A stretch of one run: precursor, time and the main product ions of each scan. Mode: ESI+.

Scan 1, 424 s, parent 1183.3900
289.151:11 588.304:6 614.327:7 831.025:8 937.115:8 993.648:10 1050.196:9 1087.339:13 1087.666:9 1120.359:38 1120.697:40 1123.737:8 1139.699:8 1173.261:11 1173.769:9 1177.715:15 1178.056:12 1183.378:100

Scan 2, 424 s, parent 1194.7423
289.151:7 588.314:4 713.405:3 902.486:4 1050.181:4 1087.674:9 1120.367:19 1120.696:33 1139.688:5 1173.263:4 1173.754:5 1177.718:7 1178.033:5 1183.388:53 1183.727:100 1184.059:4 1189.400:12 1194.735:6

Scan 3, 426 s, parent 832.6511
184.074:17 633.571:5 647.578:3 774.597:100 814.721:3

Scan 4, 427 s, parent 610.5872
59.064:16 252.269:3 264.269:15 282.280:2 311.251:1 312.262:2 313.268:1 337.274:1 338.279:2 339.279:1 534.522:4 562.561:3 574.556:9 575.494:6 592.569:27 593.503:2 610.590:100

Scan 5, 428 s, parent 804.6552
184.074:13 619.565:8 703.552:4 746.605:100 804.659:24

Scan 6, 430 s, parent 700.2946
309.242:7 311.251:21 311.262:14 313.269:41 390.284:100 559.493:37 559.522:37 683.552:20

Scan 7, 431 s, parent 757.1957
252.270:9 264.271:57 265.273:63 266.277:22 574.554:12 575.556:18 575.584:9 576.563:100 577.569:63 578.576:19 579.581:13 588.541:30 593.568:22 594.574:32 594.605:10 595.586:41 615.557:8 616.563:14

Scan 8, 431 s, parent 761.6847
184.074:100 185.077:29 186.079:11 743.635:5

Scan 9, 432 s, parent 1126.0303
311.257:6 313.283:8 339.292:32 354.417:8 364.259:13 462.293:10 561.516:16 574.509:71 574.527:39 702.528:100 702.552:92 702.581:10 729.512:10 750.519:7 762.624:15 772.623:7 786.647:10 1126.028:67

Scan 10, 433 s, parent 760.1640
184.073:100 185.076:6

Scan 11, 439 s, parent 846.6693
184.073:10 661.600:4 788.616:100 846.664:26

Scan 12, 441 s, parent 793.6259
184.073:6 185.075:3 186.078:3 187.078:1 594.579:2 595.584:5 596.588:15 606.544:3 608.562:6 612.591:4 613.595:11 614.597:31 652.542:7 735.572:2 775.664:1 776.650:41 793.634:100

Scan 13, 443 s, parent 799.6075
184.073:72 262.254:9 263.256:5 589.567:5 600.571:6 601.575:27 603.594:4 618.582:6 619.586:39 658.573:14 764.637:6 781.638:100 782.654:5

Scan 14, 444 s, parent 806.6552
184.073:16 185.076:2 262.252:2 264.267:2 391.281:1 415.321:1 416.323:1 417.325:1 607.559:1 614.584:1 626.584:10 628.601:2 644.594:3 665.582:2 806.666:100

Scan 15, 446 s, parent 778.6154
294.313:4 307.300:3 361.274:5 387.290:100 389.304:14 390.275:6 392.292:49 418.309:4 510.301:6 637.555:41 760.568:6

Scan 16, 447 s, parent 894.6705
207.998:12 616.638:3 634.648:40 652.658:100 687.624:10 709.616:34 794.697:4 796.704:6 807.582:5 814.712:60

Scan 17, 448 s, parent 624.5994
59.063:3 250.256:4 252.269:4 264.270:20 353.272:5 547.472:3 576.567:6 588.569:22 606.578:100 624.600:56

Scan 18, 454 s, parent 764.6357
102.129:36 184.072:5 439.203:4 495.264:18 551.327:23 579.531:8 607.390:37 663.452:100

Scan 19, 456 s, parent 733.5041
71.063:11 184.074:8 185.078:1 339.296:1 340.291:1 341.298:2 364.276:1 368.328:1 369.336:1 392.279:1 393.304:1 394.297:1 395.299:1 591.552:1 592.539:1 592.566:2 685.444:1 733.508:100

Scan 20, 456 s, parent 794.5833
132.139:23 250.254:6 262.253:49 280.266:4 370.371:5 602.589:13 614.587:100 616.598:19 632.597:33 653.557:6 735.530:5

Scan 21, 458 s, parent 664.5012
327.079:3 383.140:6 384.143:6 439.203:13 440.207:17 495.265:30 496.268:48 551.328:25 552.331:68 607.391:17 608.393:100

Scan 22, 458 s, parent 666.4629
384.142:1 385.151:1 440.208:2 441.211:5 442.217:3 495.270:1 496.271:6 497.274:14 498.274:15 552.331:3 553.334:11 554.338:19 609.399:9 610.400:31 648.628:4 666.463:100

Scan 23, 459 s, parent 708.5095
327.082:2 439.195:5 495.267:12 551.326:19 566.574:2 567.567:7 607.390:22 663.456:50 708.510:100

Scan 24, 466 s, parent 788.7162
125.001:4 184.074:100 185.077:27 770.663:11 786.149:6

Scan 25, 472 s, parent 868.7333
59.064:3 264.268:4 612.604:3 630.617:14 648.628:2 792.670:32 810.679:10 865.956:1 868.731:100

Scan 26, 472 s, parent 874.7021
689.642:100 816.647:13

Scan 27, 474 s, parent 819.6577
184.073:12 185.075:5 186.079:4 622.614:30 634.588:3 640.623:77 802.676:81 819.667:100

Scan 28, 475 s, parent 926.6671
184.073:2 264.269:1 338.119:13 446.340:1 630.609:2 658.401:1 741.665:3 741.694:1 792.672:2 810.691:1 843.664:1 843.699:2 850.625:1 866.589:1 866.641:1 868.679:15 868.734:1 926.664:100

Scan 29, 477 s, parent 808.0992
184.074:12 245.226:6 262.253:21 264.264:8 384.391:4 390.275:51 419.352:100 421.365:4 444.332:5 616.612:6 628.603:78 630.599:8 630.624:4 646.615:41 667.566:6 667.609:50 790.628:15 790.667:5

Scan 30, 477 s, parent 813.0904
184.073:100 262.254:3 263.253:3 264.269:12 265.272:11 266.276:3 614.612:11 630.614:4 631.616:9 632.625:33 650.638:8 794.675:97 795.676:13

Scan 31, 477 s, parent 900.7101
184.073:7 715.658:49 842.661:100

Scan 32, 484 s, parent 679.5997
59.064:16 264.238:2 379.288:2 381.300:3 382.300:4 407.319:3 408.322:5 551.337:3 564.549:2 574.494:4 581.535:3 603.594:3 661.621:3 661.649:9 662.478:3 663.453:8 667.524:3 679.591:100

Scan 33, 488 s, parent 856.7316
59.064:3 184.073:10 264.268:3 600.604:3 618.616:11 636.627:2 694.669:1 780.670:27 796.555:1 798.681:8 838.708:1 853.998:1 856.719:100

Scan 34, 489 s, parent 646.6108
262.253:25 264.267:17 280.261:4 287.237:6 361.272:3 610.593:11 611.539:7 628.602:100 629.552:17 646.605:59

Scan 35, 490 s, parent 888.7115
59.064:9 184.073:9 631.628:4 632.625:5 649.632:5 650.634:10 668.655:6 703.661:94 811.682:11 812.680:39 830.663:100

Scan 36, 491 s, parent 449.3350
59.063:100 419.339:39

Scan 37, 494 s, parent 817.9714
125.000:6 184.073:100 185.076:48 186.078:20 799.695:15 815.091:7

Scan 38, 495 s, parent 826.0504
262.252:12 263.260:3 264.271:5 265.274:5 627.624:14 628.631:4 645.632:32 646.634:4 646.662:4 663.644:4 664.648:4 664.670:9 807.691:100 808.685:5 817.692:7

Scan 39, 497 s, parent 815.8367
86.097:4 125.000:10 184.072:100 184.856:5 184.961:6 185.066:3 185.167:5 797.689:34 813.095:14

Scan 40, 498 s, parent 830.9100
184.072:14 264.267:8 265.270:7 620.621:5 630.617:4 631.620:8 632.625:28 634.639:3 648.626:4 649.630:9 650.639:63 668.653:55 795.684:6 812.687:100 813.698:4

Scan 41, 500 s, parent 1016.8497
354.409:87 508.546:29 509.548:29 1016.854:100

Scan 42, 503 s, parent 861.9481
354.410:100 676.633:5 861.947:31

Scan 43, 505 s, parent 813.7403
184.073:5 264.269:15 265.272:10 615.627:16 632.634:9 633.637:49 651.648:8 795.688:100

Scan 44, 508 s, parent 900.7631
59.064:1 184.071:2 632.627:2 633.632:1 644.636:1 662.644:1 715.657:24 794.685:5 795.682:2 812.692:3 813.692:2 824.694:4 840.566:3 840.700:5 842.652:3 842.686:2 866.666:1 900.760:100

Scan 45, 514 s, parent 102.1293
58.068:4 60.048:70 60.084:26 74.100:3 102.129:100

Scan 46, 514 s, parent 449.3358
59.063:51 321.211:2 322.213:3 355.406:3 428.830:4 449.336:100

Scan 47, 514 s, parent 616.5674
265.277:1 282.317:17 293.250:8 335.337:2 338.375:14 380.390:10 478.489:4 522.570:6 522.598:3 558.511:3 574.552:2 574.578:3 581.525:2 581.556:4 598.558:38 616.568:100

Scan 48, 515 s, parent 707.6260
59.064:16 184.072:4 263.238:7 407.319:47 408.319:57 409.330:43 410.335:49 429.238:4 436.355:6 574.485:10 601.520:16 602.520:100 606.610:14 630.628:6 631.630:7 649.653:6 690.572:7 690.592:5

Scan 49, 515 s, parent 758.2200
147.066:3 184.074:4 207.034:2 221.083:3 281.051:16 326.969:2 339.291:2 341.017:7 355.072:7 367.321:5 368.411:1 369.330:3 392.285:2 415.035:7 429.091:7 503.112:11 617.583:2 758.223:100

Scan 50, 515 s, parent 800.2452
184.072:6 264.268:12 522.583:57 590.583:6 602.588:30 620.602:43 638.608:5 638.639:13 659.604:12 782.654:100 800.238:11

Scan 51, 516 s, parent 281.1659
121.028:3 122.034:4 123.033:4 149.024:59 150.027:83 151.028:100 205.088:5 206.090:6 207.093:15 281.166:22

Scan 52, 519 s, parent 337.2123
59.064:100 279.094:10 337.210:43

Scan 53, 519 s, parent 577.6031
95.085:1 109.107:1 149.018:2 150.026:2 151.152:1 207.084:1 280.154:2 294.325:2 298.342:3 299.337:2 301.135:2 340.388:1 413.258:1 559.529:2 559.572:8 577.602:100

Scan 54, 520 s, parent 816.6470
184.073:43 185.076:5 636.652:6 654.663:10 675.628:100

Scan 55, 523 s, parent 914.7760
59.065:1 184.077:2 354.414:1 524.581:2 524.604:1 545.306:1 676.671:2 773.698:1 794.742:2 812.713:1 821.613:1 827.558:2 838.674:2 838.717:4 854.612:2 856.714:16 880.693:3 914.772:100

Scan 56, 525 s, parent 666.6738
264.267:5 311.290:2 341.304:7 354.407:6 365.302:4 382.407:3 498.263:3 551.502:7 551.527:3 608.632:3 610.408:2 630.623:6 631.559:12 648.653:55 649.563:3 649.635:2 649.675:2 666.672:100

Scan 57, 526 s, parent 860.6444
184.073:63 185.075:14 186.076:6 662.668:4 675.629:87 678.669:7 679.680:16 680.680:54 696.683:12 697.687:25 698.691:100

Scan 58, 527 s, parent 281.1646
121.031:3 122.033:4 149.024:54 150.027:71 151.029:100 205.085:4 206.093:7 207.093:17 281.166:23

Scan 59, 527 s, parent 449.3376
58.066:2 59.062:47 59.090:2 321.202:5 368.336:3 449.339:100

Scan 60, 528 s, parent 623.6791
88.113:14 536.577:100 623.681:37

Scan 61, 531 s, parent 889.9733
354.410:100 536.575:4 689.646:3 690.649:13 704.663:16 830.664:3 831.673:7 889.978:40

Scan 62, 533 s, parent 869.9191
184.073:58 207.997:8 664.635:11 684.590:9 685.625:13 686.603:10 686.636:11 707.709:15 728.673:8 764.698:100 810.602:51 844.673:23 844.712:11 845.672:8 866.656:15 866.694:10 866.716:8 867.735:11

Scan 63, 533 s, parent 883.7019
184.073:12 689.648:3 711.625:9 835.614:12 872.709:100 873.712:10 883.698:30

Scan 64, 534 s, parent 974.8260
184.073:13 872.703:17 873.712:100 874.704:12 874.745:6 894.703:7 895.669:4

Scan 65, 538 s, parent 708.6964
59.064:6 407.319:14 409.331:24 411.348:15 435.351:8 437.364:5 453.516:2 463.382:2 521.446:2 547.474:2 575.509:13 603.535:25 632.651:3 650.642:8 690.666:2 691.579:2 691.702:2 708.696:100

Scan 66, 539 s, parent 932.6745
184.073:6 873.710:15 874.717:100

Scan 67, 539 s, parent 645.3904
88.114:9 291.113:13 298.305:14 311.340:29 341.302:18 348.331:9 459.282:17 562.574:17 607.652:24 610.560:12 610.583:36 627.578:27 627.604:100 628.588:18 645.390:10

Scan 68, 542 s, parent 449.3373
59.063:55 449.342:100

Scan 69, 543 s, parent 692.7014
59.063:5 301.142:10 302.145:5 413.266:22 413.460:5 414.271:32 414.460:5 577.517:87 634.638:5 634.658:4 674.692:3 692.705:100

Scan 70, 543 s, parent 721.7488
59.063:15 88.112:10 337.273:5 341.304:7 397.275:73 422.367:6 423.388:8 424.390:8 451.215:7 579.535:9 580.534:71 606.554:100 634.641:14 634.679:6 663.679:6 686.619:55 704.634:15 721.754:48

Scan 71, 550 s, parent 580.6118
59.063:5 284.330:1 301.143:27 302.145:25 517.485:1 520.551:1 522.521:1 534.594:2 548.578:14 562.567:1 563.573:3 578.776:1 580.616:100

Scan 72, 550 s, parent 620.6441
59.064:1 149.024:1 252.275:3 264.272:4 279.161:2 282.274:1 341.398:1 342.376:3 525.219:1 562.590:13 585.583:2 590.606:1 602.624:15 603.555:1 603.582:1 603.618:2 603.645:1 620.648:100

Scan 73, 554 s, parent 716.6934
59.063:13 339.289:1 601.503:1 639.619:1 699.594:7 716.691:100

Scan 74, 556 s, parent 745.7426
88.113:6 354.409:5 355.411:6 466.534:52 467.538:100 604.539:8 630.550:4

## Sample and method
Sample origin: Mus musculus
This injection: strain: C57BL/6; treatment: control diet; material: dorsal root ganglia; time: 24 weeks of age
Study: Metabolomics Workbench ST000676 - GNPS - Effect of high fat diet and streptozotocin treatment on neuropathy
